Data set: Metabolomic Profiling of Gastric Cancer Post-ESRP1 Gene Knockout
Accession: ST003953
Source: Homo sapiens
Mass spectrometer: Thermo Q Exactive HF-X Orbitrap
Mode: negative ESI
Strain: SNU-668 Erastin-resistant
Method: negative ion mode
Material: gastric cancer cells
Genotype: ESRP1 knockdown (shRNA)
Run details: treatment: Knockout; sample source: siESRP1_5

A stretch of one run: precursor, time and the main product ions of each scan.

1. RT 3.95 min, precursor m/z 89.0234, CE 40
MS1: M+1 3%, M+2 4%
peaks = [(71.0129, 2.9), (71.9906, 0.7), (87.0075, 2.0), (89.0234, 100.0)]

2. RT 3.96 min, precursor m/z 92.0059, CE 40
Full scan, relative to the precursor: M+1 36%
peaks = [(69.9634, 88.0), (80.1447, 100.0)]

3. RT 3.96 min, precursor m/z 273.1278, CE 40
peaks = [(86.9922, 8.8), (102.9874, 11.3), (114.9872, 26.8), (130.9828, 70.5), (157.9065, 9.6), (158.9775, 100.0), (159.9044, 9.6), (159.9790, 11.1), (160.9759, 7.7), (273.1250, 11.8)]

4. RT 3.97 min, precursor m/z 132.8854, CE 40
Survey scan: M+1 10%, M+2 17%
peaks = [(92.0243, 36.1), (99.9247, 6.6), (115.9194, 7.3), (132.8856, 100.0)]

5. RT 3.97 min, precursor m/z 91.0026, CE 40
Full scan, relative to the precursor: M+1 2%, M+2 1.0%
peaks = [(54.5584, 100.0), (60.3307, 86.0), (65.1990, 71.7), (80.1420, 92.5)]

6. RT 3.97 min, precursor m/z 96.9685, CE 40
peaks = [(78.9580, 100.0), (79.9563, 9.7)]

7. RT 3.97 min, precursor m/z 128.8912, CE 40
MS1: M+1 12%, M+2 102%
peaks = [(53.8021, 2.2), (102.9876, 7.3), (128.8913, 100.0)]

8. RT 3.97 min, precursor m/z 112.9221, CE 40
peaks = [(68.9950, 26.0), (71.4678, 19.7), (102.9870, 57.6), (112.9217, 100.0)]

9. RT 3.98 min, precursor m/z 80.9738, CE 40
peaks = [(68.5237, 100.0)]

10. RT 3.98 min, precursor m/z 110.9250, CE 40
peaks = [(56.0839, 13.0), (110.9245, 100.0)]

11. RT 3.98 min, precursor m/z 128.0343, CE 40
peaks = [(54.4822, 12.2), (88.0380, 14.5), (128.0340, 100.0)]

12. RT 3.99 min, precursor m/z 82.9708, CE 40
peaks = [(57.0446, 94.8), (71.8923, 94.3), (71.9986, 88.2), (80.0647, 92.3), (81.0343, 100.0)]

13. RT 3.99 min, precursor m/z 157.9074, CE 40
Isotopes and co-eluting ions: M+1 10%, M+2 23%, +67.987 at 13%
peaks = [(61.9872, 25.4), (70.9978, 11.5), (86.9926, 18.1), (102.9876, 29.9), (114.9876, 18.6), (125.8724, 7.3), (130.9826, 100.0), (131.9841, 6.6), (157.9072, 19.1)]

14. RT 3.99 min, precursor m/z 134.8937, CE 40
peaks = [(80.0725, 3.0), (92.0244, 38.5), (99.9247, 4.5), (134.8932, 100.0)]

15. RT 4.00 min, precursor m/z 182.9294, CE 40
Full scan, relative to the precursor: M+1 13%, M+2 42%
peaks = [(61.9872, 100.0), (182.9294, 49.8)]

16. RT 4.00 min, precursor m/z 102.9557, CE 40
peaks = [(53.0267, 71.6), (71.9060, 100.0), (92.9579, 82.2)]

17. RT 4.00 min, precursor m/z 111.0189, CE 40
peaks = [(51.5690, 17.5), (62.5932, 16.1), (88.5267, 14.7), (111.0187, 100.0)]

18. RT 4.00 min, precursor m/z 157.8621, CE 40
peaks = [(61.9873, 25.5), (70.9978, 10.9), (86.9927, 18.2), (102.9876, 30.6), (114.9876, 19.0), (125.8717, 5.8), (130.9827, 100.0), (131.9836, 6.0), (157.8625, 11.5)]

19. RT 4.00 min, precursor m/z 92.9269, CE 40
peaks = [(92.9270, 100.0)]

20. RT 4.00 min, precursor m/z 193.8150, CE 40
peaks = [(158.8458, 11.3), (160.8413, 100.0)]

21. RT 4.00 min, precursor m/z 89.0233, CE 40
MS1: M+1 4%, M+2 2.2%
peaks = [(71.0127, 2.2), (79.9647, 0.6), (87.0079, 2.3), (89.0233, 100.0)]

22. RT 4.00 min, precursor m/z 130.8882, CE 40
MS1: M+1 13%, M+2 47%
peaks = [(58.1429, 1.8), (58.6836, 1.8), (73.1654, 1.9), (102.9879, 8.0), (118.3295, 2.0), (130.8884, 100.0)]

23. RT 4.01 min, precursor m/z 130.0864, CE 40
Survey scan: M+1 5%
peaks = [(85.0649, 6.8), (102.9877, 37.4), (130.0863, 100.0)]

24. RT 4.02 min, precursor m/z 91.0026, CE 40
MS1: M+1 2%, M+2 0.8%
peaks = [(67.6022, 100.0)]

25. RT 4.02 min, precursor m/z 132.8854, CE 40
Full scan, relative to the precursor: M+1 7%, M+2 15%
peaks = [(92.0243, 32.9), (99.9249, 5.1), (115.9203, 6.9), (132.8857, 100.0)]

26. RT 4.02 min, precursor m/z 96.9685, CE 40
peaks = [(78.9579, 100.0), (79.9561, 10.5)]

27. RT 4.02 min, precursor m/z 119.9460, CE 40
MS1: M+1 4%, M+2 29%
peaks = [(61.9872, 100.0), (76.9642, 9.3), (92.9587, 60.2)]

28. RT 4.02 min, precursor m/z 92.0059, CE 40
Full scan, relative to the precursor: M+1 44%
peaks = [(52.3918, 85.2), (67.2963, 100.0)]

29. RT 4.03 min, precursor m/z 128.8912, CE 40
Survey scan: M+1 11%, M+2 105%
peaks = [(61.9868, 2.9), (88.0400, 2.0), (102.9876, 5.4), (128.8913, 100.0)]

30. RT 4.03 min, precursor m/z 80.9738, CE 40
peaks = [(77.8797, 100.0)]

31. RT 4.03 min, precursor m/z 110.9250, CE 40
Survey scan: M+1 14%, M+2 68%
peaks = [(68.9947, 14.5), (110.9248, 100.0)]

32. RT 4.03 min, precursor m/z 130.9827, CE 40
peaks = [(70.0969, 20.2), (80.0629, 23.3), (102.9877, 100.0), (115.9195, 36.4)]

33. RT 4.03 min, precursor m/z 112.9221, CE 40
peaks = [(61.9200, 14.0), (112.9221, 100.0)]

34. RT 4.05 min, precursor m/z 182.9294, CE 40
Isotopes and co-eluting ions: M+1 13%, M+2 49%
peaks = [(61.9873, 100.0), (146.9691, 4.3), (182.9294, 49.3)]

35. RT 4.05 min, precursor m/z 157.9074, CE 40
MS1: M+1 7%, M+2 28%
peaks = [(61.9873, 25.3), (70.9977, 11.3), (86.9927, 18.6), (102.9876, 30.7), (114.9876, 19.2), (125.8726, 6.5), (130.9826, 100.0), (131.9840, 5.8), (157.9074, 20.2)]

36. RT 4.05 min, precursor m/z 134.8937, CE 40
peaks = [(92.0245, 26.2), (99.9246, 5.1), (134.8932, 100.0)]

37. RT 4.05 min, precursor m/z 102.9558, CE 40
peaks = [(54.4324, 65.9), (54.7443, 75.3), (69.9476, 70.4), (92.9592, 100.0)]

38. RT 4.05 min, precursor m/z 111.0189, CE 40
peaks = [(107.6053, 17.8), (111.0191, 100.0)]

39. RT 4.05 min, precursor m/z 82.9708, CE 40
peaks = [(58.6722, 79.1), (61.5406, 79.3), (62.9769, 77.1), (64.0923, 76.6), (68.4873, 79.3), (69.7797, 84.0), (71.4046, 77.7), (72.4197, 87.9), (72.8086, 100.0), (80.1398, 85.4)]

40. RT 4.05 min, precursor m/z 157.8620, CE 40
peaks = [(61.9873, 26.2), (70.9977, 10.6), (86.9927, 18.8), (102.9877, 31.8), (114.9878, 19.5), (125.8723, 6.9), (130.9828, 100.0), (131.9839, 6.8), (157.8629, 11.0)]

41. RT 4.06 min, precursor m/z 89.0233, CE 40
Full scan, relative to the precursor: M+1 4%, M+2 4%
peaks = [(71.0127, 2.4), (87.0080, 1.9), (89.0234, 100.0)]

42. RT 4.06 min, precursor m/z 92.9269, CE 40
peaks = [(55.1981, 6.5), (80.1304, 7.5), (92.9269, 100.0)]

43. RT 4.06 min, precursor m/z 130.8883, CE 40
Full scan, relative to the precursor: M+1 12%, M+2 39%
peaks = [(80.0566, 1.9), (102.9874, 10.3), (115.9190, 3.2), (130.8882, 100.0)]

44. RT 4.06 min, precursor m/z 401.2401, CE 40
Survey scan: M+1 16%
peaks = [(61.9872, 100.0), (76.6047, 5.4), (78.8027, 5.3), (78.9566, 6.2), (81.2859, 5.8), (100.4528, 5.5), (303.0971, 7.2)]

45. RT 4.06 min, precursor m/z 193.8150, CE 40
peaks = [(158.8459, 10.4), (160.8413, 100.0), (193.8153, 4.2)]

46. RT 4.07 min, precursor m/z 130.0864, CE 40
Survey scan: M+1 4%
peaks = [(81.8883, 7.7), (102.9872, 36.7), (103.9889, 8.0), (108.1346, 6.5), (130.0865, 100.0)]

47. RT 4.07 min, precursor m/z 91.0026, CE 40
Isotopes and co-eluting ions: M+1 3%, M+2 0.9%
peaks = [(73.3990, 93.9), (80.1358, 95.7), (81.4591, 100.0)]

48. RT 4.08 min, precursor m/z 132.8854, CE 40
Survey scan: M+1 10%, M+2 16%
peaks = [(92.0241, 31.6), (107.0344, 6.8), (115.9194, 8.3), (132.8855, 100.0)]

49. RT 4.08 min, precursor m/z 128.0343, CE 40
peaks = [(52.0522, 12.6), (72.6768, 12.9), (128.0345, 100.0)]

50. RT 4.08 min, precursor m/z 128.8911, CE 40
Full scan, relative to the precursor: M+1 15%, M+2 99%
peaks = [(102.9874, 5.4), (128.8912, 100.0)]

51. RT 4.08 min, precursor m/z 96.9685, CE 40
peaks = [(78.9580, 100.0), (79.9560, 14.8)]

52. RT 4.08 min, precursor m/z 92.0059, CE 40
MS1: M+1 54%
peaks = [(54.2620, 92.2), (81.9022, 100.0)]

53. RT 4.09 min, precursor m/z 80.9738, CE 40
peaks = [(56.0490, 83.2), (70.9253, 100.0), (75.0090, 95.8)]

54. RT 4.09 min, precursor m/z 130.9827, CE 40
peaks = [(102.9876, 100.0), (115.9191, 47.3)]

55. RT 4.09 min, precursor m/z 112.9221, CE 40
peaks = [(57.8179, 13.3), (86.9703, 12.4), (93.7850, 13.8), (100.2281, 11.8), (102.9882, 38.5), (112.9219, 100.0)]

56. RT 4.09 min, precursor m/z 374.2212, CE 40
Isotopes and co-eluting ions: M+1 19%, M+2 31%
peaks = [(85.0819, 3.3), (303.0967, 6.1), (374.2221, 100.0)]

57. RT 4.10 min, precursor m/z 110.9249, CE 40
peaks = [(71.4979, 10.5), (73.1858, 9.9), (110.9254, 100.0)]

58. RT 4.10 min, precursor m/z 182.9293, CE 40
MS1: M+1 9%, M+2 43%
peaks = [(61.9873, 100.0), (146.9697, 6.5), (182.9293, 47.7)]

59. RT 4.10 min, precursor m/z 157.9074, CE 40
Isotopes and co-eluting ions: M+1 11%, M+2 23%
peaks = [(61.9872, 26.2), (70.9978, 10.3), (86.9927, 19.8), (102.9876, 30.3), (114.9877, 18.0), (125.8725, 5.7), (130.9826, 100.0), (131.9838, 6.8), (157.9073, 21.2)]

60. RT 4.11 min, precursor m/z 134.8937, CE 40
peaks = [(92.0244, 24.9), (99.9252, 4.6), (133.0147, 2.0), (134.8934, 100.0)]
